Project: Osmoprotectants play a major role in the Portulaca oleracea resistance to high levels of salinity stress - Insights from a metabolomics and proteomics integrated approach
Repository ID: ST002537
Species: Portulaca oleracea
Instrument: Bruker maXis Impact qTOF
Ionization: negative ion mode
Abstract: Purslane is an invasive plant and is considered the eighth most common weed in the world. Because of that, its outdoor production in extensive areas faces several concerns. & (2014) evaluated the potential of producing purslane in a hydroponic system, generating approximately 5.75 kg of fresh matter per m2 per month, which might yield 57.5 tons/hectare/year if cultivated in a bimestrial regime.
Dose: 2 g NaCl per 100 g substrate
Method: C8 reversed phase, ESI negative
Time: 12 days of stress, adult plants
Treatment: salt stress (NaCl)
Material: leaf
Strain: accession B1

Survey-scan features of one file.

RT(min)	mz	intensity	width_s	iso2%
0.08	318.0	3.7e3	3	-
0.08	207.0	2.4e3	4	-
0.08	929.3	1.6e3	3	-
0.08	325.2	7.4e2	1	-
0.09	181.0	1.9e4	4	-
0.09	657.9	1.7e3	4	-
0.09	997.3	1.4e3	3	-
0.09	179.0	9.9e2	4	-
0.09	384.9	6.3e4	4	1
0.09	792.9	1.8e4	2	-
0.09	861.3	1.8e3	3	-
0.10	316.9	9.6e4	4	-
0.10	113.0	8.4e4	4	1
0.10	249.0	8.1e4	4	1
0.10	452.9	5.3e4	4	2
0.10	520.9	4.2e4	4	2
0.10	860.8	1.6e4	4	6
0.10	962.8	4.4e3	3	-
0.10	963.3	1.4e3	3	-
0.10	588.9	4.0e4	4	2
0.10	724.9	2.2e4	4	3
0.10	928.8	9.8e3	3	-
0.10	996.8	6.7e3	3	-
0.10	826.9	5.3e3	3	-
0.10	758.9	2.5e3	3	-
0.10	895.3	2.2e3	3	-
0.10	793.4	1.5e3	3	-
0.11	792.9	1.9e4	1	5
0.11	894.8	5.8e3	3	-
0.11	827.4	1.6e3	3	-
0.11	759.4	8.0e2	3	-
0.16	97.0	1.1e3	35	-
0.71	235.9	1.3e3	2	-
0.73	386.9	1.8e4	2	-
0.75	387.9	1.2e4	4	-
0.76	131.0	4.7e3	5	-
0.76	618.9	2.3e3	3	-
0.76	731.9	2.0e3	4	-
0.76	901.4	9.2e2	3	-
0.76	502.9	2.2e4	4	19
0.76	115.0	1.1e4	5	15
0.76	389.9	3.4e3	4	-
0.76	844.9	2.0e3	4	-
0.76	277.0	1.7e3	5	-
0.76	901.8	1.1e3	3	-
0.76	958.3	5.6e2	2	-
0.76	788.9	5.1e2	2	-
0.77	273.0	1.2e5	4	23
0.77	386.9	3.0e4	3	-
0.77	500.9	3.0e4	4	-
0.77	614.9	8.0e3	4	-
0.77	730.9	2.6e3	3	-
0.77	728.9	2.2e3	3	-
0.77	390.9	1.9e3	4	-
0.77	958.8	1.6e3	3	-
0.77	845.4	1.1e3	3	-
0.77	902.3	1.0e3	3	-
0.77	903.3	9.4e2	3	-
0.77	788.4	9.3e2	2	-
0.77	787.4	8.6e2	2	-
0.77	957.8	8.2e2	3	-
0.77	472.9	6.6e2	4	-
0.77	159.0	2.6e4	4	12
0.77	616.9	6.5e3	4	-
0.77	729.9	2.1e3	4	-
0.77	843.9	1.7e3	3	-
0.77	846.4	9.6e2	3	-
0.77	959.3	9.2e2	3	-
0.78	388.9	1.3e4	4	-
0.78	732.9	1.3e3	3	-
0.78	132.0	8.6e2	3	-
0.78	229.0	8.2e2	4	-
0.78	844.4	7.8e2	2	-
0.82	227.0	2.0e3	2	-
0.82	244.9	8.1e2	2	-
0.82	410.9	4.6e3	2	30
0.82	242.9	4.1e3	2	-
0.82	326.9	3.4e3	2	-
0.82	394.9	3.0e3	1	-
0.82	310.9	1.7e3	2	-
0.83	264.9	1.4e3	3	-
0.84	113.0	7.8e3	3	-
0.84	632.7	2.0e3	3	-
0.84	516.8	1.1e3	2	-
0.84	702.7	9.4e2	2	-
0.84	282.9	8.5e2	3	-
0.85	129.0	2.2e4	3	-
0.85	296.9	1.2e4	3	-
0.85	380.8	8.0e3	3	-
0.85	280.9	6.7e3	3	-
0.85	464.8	4.4e3	3	-
0.85	532.8	3.6e3	3	-
0.85	448.8	3.5e3	3	-
0.85	382.8	2.4e3	3	-
0.85	196.9	2.4e3	3	-
0.85	616.8	2.0e3	3	-
0.85	348.9	1.5e3	3	-
0.85	716.7	1.4e3	2	-
0.85	534.8	1.3e3	3	-
0.85	450.8	1.2e3	3	-
0.85	784.7	1.1e3	2	-
0.85	634.7	9.9e2	2	-
0.85	618.8	9.6e2	2	-
0.85	684.7	9.1e2	2	-
0.85	868.6	9.1e2	2	-
0.85	364.9	6.1e3	3	-
0.85	548.8	4.0e3	3	-
0.85	212.9	3.1e3	3	-
0.85	298.9	2.5e3	3	-
0.85	432.9	1.6e3	3	-
0.85	466.8	1.6e3	3	-
0.85	700.7	1.5e3	3	-
0.85	366.9	1.5e3	3	-
0.85	600.8	1.1e3	2	-
0.86	550.8	1.5e3	3	-
0.87	207.0	1.2e3	3	-
0.87	235.9	7.4e2	3	-
0.90	225.1	1.8e3	2	-
0.91	104.0	1.2e3	2	-
0.92	132.0	5.1e3	3	-
0.92	232.9	1.3e3	2	-
0.93	333.1	2.5e4	3	-
0.93	330.9	1.3e3	3	-
0.93	259.0	5.3e3	3	-
0.94	79.0	5.4e4	3	-
0.94	194.9	1.7e4	3	-
0.94	292.9	1.6e4	2	-
0.94	431.0	2.7e3	2	-
0.94	357.0	2.3e3	3	-
0.94	529.0	1.4e3	2	-
0.94	586.9	1.0e3	2	-
0.94	428.9	1.0e3	2	-
0.94	526.8	7.4e2	1	-
0.94	308.9	7.2e2	2	-
0.95	97.0	5.5e4	6	-
0.95	390.9	7.1e3	2	-
0.95	176.9	5.2e3	3	-
0.95	488.9	2.6e3	2	-
0.95	455.0	1.2e3	2	-
0.97	146.0	1.5e3	3	-
0.97	337.9	1.3e3	2	-
0.98	187.0	1.3e4	3	-
0.98	300.0	6.4e2	3	-
0.99	427.1	2.7e3	1	-
0.99	195.1	1.6e3	3	-
1.00	99.0	1.7e3	5	-
1.00	103.9	1.5e3	3	-
1.00	277.0	9.8e2	3	-
1.00	413.1	9.7e2	2	-
1.00	202.9	7.8e2	11	-
1.00	89.0	1.1e5	4	1
1.00	291.1	6.2e3	2	-
1.00	87.9	5.0e3	4	-
1.00	187.9	1.8e3	5	-
1.00	290.1	1.5e3	3	-
1.00	133.0	9.8e2	2	-
1.00	119.9	8.6e2	3	-
1.00	426.1	8.1e2	2	-
1.00	309.1	7.8e2	2	-
1.00	289.0	7.6e2	2	-
1.00	453.1	5.0e2	2	-
1.01	231.9	3.7e3	4	-
1.01	427.1	3.6e3	2	-
1.01	307.0	2.4e3	4	-
1.01	185.0	2.2e3	4	-
1.01	355.1	1.7e3	4	-
1.01	235.0	1.6e3	2	-
1.01	383.1	8.3e2	2	-
1.01	193.1	8.1e2	2	-
1.01	339.0	6.4e2	2	-
1.02	85.0	1.4e3	5	-
1.02	209.0	4.2e4	3	-
1.02	419.1	1.1e3	3	-
1.02	397.1	1.0e3	3	-
1.03	191.0	3.6e3	5	-
1.03	351.9	1.0e3	3	-
1.03	245.0	7.1e3	3	-
1.03	179.1	9.0e2	3	-
1.03	165.0	8.9e2	4	-
1.03	239.1	6.8e2	2	-
1.06	223.0	2.3e3	4	-
1.08	355.1	9.3e2	2	-
1.08	457.1	9.0e2	2	-
1.09	517.1	1.1e3	3	-
1.10	221.0	9.0e2	5	-
1.16	535.0	1.1e3	4	-
1.17	191.0	8.8e2	3	-
1.18	565.0	3.6e3	3	-
1.18	283.1	3.1e3	2	-
1.20	431.1	9.6e3	2	-
1.20	439.1	2.5e3	3	-
1.20	683.2	2.3e3	2	-
1.20	377.1	1.1e3	3	-
1.20	484.0	8.8e2	3	-
1.21	341.1	6.4e4	3	2
1.21	387.1	1.9e4	2	-
1.21	313.1	2.9e3	3	-
1.21	113.0	1.0e3	10	-
1.22	515.1	2.6e3	3	-
1.23	173.0	2.6e3	8	-
